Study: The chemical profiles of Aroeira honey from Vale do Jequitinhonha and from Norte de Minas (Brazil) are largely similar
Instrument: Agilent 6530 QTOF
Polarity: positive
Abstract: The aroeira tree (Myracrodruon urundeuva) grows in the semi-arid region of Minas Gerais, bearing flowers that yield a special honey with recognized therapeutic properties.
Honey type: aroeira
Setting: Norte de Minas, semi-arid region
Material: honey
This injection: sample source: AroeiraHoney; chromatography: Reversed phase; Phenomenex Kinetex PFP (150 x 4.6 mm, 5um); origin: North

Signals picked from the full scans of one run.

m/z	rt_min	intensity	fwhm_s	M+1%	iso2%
337.116	11.69	1.1e3	8	-	-
124.110	11.69	1.0e3	6	-	-
154.121	11.69	1.0e3	7	-	-
247.088	11.69	9.8e2	9	-	-
445.795	11.70	2.6e3	87	43	-
109.074	11.70	1.3e3	5	-	-
146.060	11.70	1.1e3	8	-	-
325.162	11.70	1.0e3	4	-	-
406.217	11.71	3.8e3	4	45	-
243.118	11.71	2.4e3	5	-	-
129.101	11.71	2.0e3	31	-	-
280.155	11.71	1.4e3	6	-	-
307.112	11.71	1.2e3	23	-	-
223.095	11.71	1.0e3	11	-	-
432.185	11.72	1.9e3	4	-	-
281.137	11.72	1.6e3	4	-	-
487.190	11.72	1.3e3	3	-	-
318.122	11.72	1.2e3	5	-	-
151.075	11.72	1.1e3	19	-	-
241.141	11.72	1.1e3	5	-	-
277.133	11.73	2.7e3	5	-	-
335.141	11.73	1.2e3	4	-	-
281.134	11.73	1.1e3	7	-	-
487.199	11.73	1.1e3	5	-	-
353.100	11.74	2.8e3	5	-	-
277.137	11.74	2.4e3	6	-	-
111.089	11.74	1.7e3	4	-	-
118.916	11.74	1.7e3	8	-	-
455.181	11.74	1.2e3	10	-	-
309.092	11.74	1.2e3	4	-	-
217.100	11.74	1.1e3	5	-	-
446.170	11.74	9.9e2	8	-	-
240.942	11.74	2.6e3	70	-	-
134.892	11.74	1.3e3	31	-	-
410.150	11.75	2.3e3	6	38	-
331.172	11.75	1.8e3	14	-	-
130.065	11.75	1.5e3	6	-	-
255.119	11.75	1.0e3	7	-	-
128.143	11.75	9.8e2	5	-	-
211.086	11.76	2.9e3	3	-	-
207.137	11.76	2.1e3	7	-	-
123.080	11.76	1.8e3	7	-	-
271.118	11.76	1.3e3	7	-	-
317.124	11.76	1.3e3	4	-	-
126.967	11.76	1.2e3	24	-	-
204.887	11.76	1.0e3	15	-	-
293.127	11.77	2.9e3	6	33	-
102.127	11.77	2.4e3	24	-	-
167.034	11.77	1.6e3	10	-	-
143.062	11.77	1.3e3	11	-	-
263.126	11.77	1.1e3	3	-	-
133.098	11.78	1.8e3	8	-	-
344.147	11.78	1.7e3	5	-	-
278.174	11.78	1.5e3	3	-	-
193.157	11.78	1.3e3	22	-	-
357.149	11.78	1.0e3	5	-	-
351.141	11.78	1.0e3	5	-	-
118.918	11.79	1.7e3	3	-	-
194.973	11.79	1.5e3	4	-	-
147.076	11.79	1.1e3	6	-	-
415.167	11.79	1.1e3	9	-	-
138.099	11.79	9.9e2	14	-	-
329.171	11.80	3.4e3	30	-	-
241.943	11.80	2.1e3	48	-	-
175.022	11.80	1.7e3	4	-	-
353.301	11.80	1.7e3	24	-	-
142.122	11.80	1.4e3	9	-	-
162.112	11.80	1.4e3	18	-	-
207.031	11.80	1.3e3	5	-	-
311.106	11.80	1.3e3	8	-	-
216.122	11.80	1.2e3	14	-	-
685.359	11.80	1.1e3	4	-	-
325.267	11.80	1.1e3	4	-	-
297.239	11.80	3.0e3	20	-	-
363.115	11.80	2.6e3	5	-	-
469.152	11.80	2.4e3	3	37	-
250.040	11.80	2.4e3	4	-	-
327.073	11.80	2.3e3	4	-	-
217.052	11.80	2.1e3	5	-	-
232.028	11.80	1.7e3	4	-	-
348.085	11.80	1.6e3	22	-	-
353.304	11.80	1.4e3	13	-	-
233.071	11.80	1.4e3	4	-	-
245.076	11.80	1.3e3	8	-	-
251.126	11.80	1.3e3	9	-	-
371.063	11.80	1.3e3	4	-	-
363.167	11.80	1.2e3	4	-	-
105.039	11.80	1.2e3	4	-	-
235.094	11.80	1.0e3	9	-	-
248.000	11.81	3.9e3	5	-	-
393.296	11.81	3.3e3	31	27	-
237.006	11.81	2.7e3	5	-	-
234.062	11.81	2.7e3	5	-	-
309.129	11.81	2.5e3	6	-	-
107.048	11.81	2.1e3	5	-	-
379.105	11.81	1.9e3	5	-	-
149.095	11.81	1.6e3	14	-	-
354.173	11.81	1.3e3	3	-	-
453.175	11.81	1.1e3	3	-	-
381.145	11.82	2.3e3	34	-	-
185.116	11.82	1.5e3	6	-	-
136.112	11.82	1.3e3	20	-	-
179.107	11.82	1.2e3	11	-	-
349.186	11.82	1.2e3	15	-	-
250.081	11.82	1.0e3	7	-	-
473.830	11.82	1.0e3	8	-	-
262.236	11.83	3.4e3	5	-	-
414.268	11.83	3.2e3	41	-	-
237.108	11.83	3.1e3	7	-	-
289.101	11.83	2.4e3	6	-	-
325.124	11.83	2.1e3	11	-	-
163.112	11.83	1.8e3	9	-	-
210.123	11.83	1.3e3	6	-	-
269.099	11.83	1.2e3	6	-	-
281.045	11.83	1.2e3	6	-	-
131.084	11.83	1.2e3	7	-	-
313.175	11.83	1.2e3	11	-	-
361.219	11.83	1.1e3	15	-	-
271.113	11.83	1.1e3	4	-	-
181.121	11.84	3.4e3	4	-	-
291.195	11.84	3.2e3	10	27	-
111.043	11.84	2.5e3	7	-	-
365.118	11.84	2.0e3	4	-	-
153.129	11.84	1.8e3	8	-	-
198.146	11.84	1.7e3	3	-	-
110.067	11.84	1.7e3	8	-	-
385.119	11.84	1.5e3	4	-	-
221.115	11.84	1.5e3	24	-	-
223.064	11.84	1.3e3	17	-	-
198.125	11.84	1.2e3	12	-	-
311.140	11.84	1.1e3	11	-	-
292.197	11.84	1.1e3	6	-	-
212.106	11.84	1.0e3	3	-	-
349.098	11.84	1.0e3	6	-	-
255.172	11.84	1.0e3	10	-	-
191.105	11.85	3.3e3	5	-	-
246.206	11.85	3.3e3	5	27	-
243.157	11.85	2.5e3	7	-	-
382.151	11.85	1.7e3	5	-	-
477.822	11.85	1.5e3	14	-	-
179.069	11.85	1.2e3	9	-	-
143.060	11.85	1.2e3	5	-	-
232.170	11.85	1.0e3	4	-	-
316.119	11.85	2.4e3	5	-	-
315.105	11.85	1.8e3	6	-	-
425.216	11.85	1.0e3	12	-	-
243.154	11.86	2.1e3	4	-	-
253.105	11.86	1.6e3	9	-	-
317.116	11.86	1.5e3	4	-	-
136.022	11.86	1.4e3	6	-	-
277.102	11.86	1.3e3	7	-	-
436.214	11.86	1.1e3	2	-	-
227.128	11.86	1.0e3	4	-	-
195.066	11.86	9.9e2	4	-	-
428.230	11.87	3.2e3	4	42	-
137.058	11.87	2.4e3	6	-	-
275.117	11.87	2.2e3	3	-	-
348.084	11.87	1.8e3	13	-	-
299.090	11.87	1.4e3	6	-	-
265.105	11.87	1.1e3	4	-	-
454.199	11.87	1.0e3	5	-	-
290.211	11.88	2.8e3	9	-	-
412.174	11.89	2.8e3	4	41	-
581.284	11.89	1.8e3	4	-	-
116.930	11.89	1.1e3	16	-	-
108.079	11.90	2.6e3	25	-	-
278.176	11.90	2.5e3	5	-	-
265.022	11.90	1.7e3	33	-	-
170.994	11.90	1.2e3	8	-	-
257.102	11.90	1.0e3	6	-	-
455.195	11.90	1.0e3	4	-	-
348.122	11.90	2.5e3	20	-	-
365.113	11.90	2.5e3	13	-	-
279.062	11.90	2.1e3	8	-	-
943.992	11.90	1.4e3	29	-	-
417.193	11.90	1.1e3	4	-	-
253.139	11.91	4.3e3	8	24	-
201.018	11.91	1.2e3	6	-	-
249.145	11.92	2.2e3	6	-	-
201.014	11.92	1.5e3	9	-	-
149.113	11.92	1.0e3	7	-	-
367.064	11.93	3.8e3	31	-	-
150.125	11.93	1.3e3	5	-	-
223.092	11.93	1.3e3	5	-	-
281.043	11.93	1.3e3	5	-	-
114.091	11.93	1.2e3	64	-	-
251.120	11.94	1.6e3	5	-	-
109.075	11.94	1.6e3	6	-	-
127.038	11.94	1.4e3	7	-	-
441.171	11.94	1.3e3	8	-	-
111.090	11.94	1.2e3	8	-	-
249.109	11.95	3.7e3	5	-	-
455.182	11.95	1.6e3	7	-	-
233.107	11.95	1.5e3	4	-	-
123.116	11.95	1.4e3	13	-	-
165.053	11.95	1.2e3	4	-	-
235.089	11.95	1.1e3	4	-	-
421.207	11.95	1.1e3	9	-	-
331.107	11.96	1.7e3	10	-	-
279.156	11.96	1.5e3	8	-	-
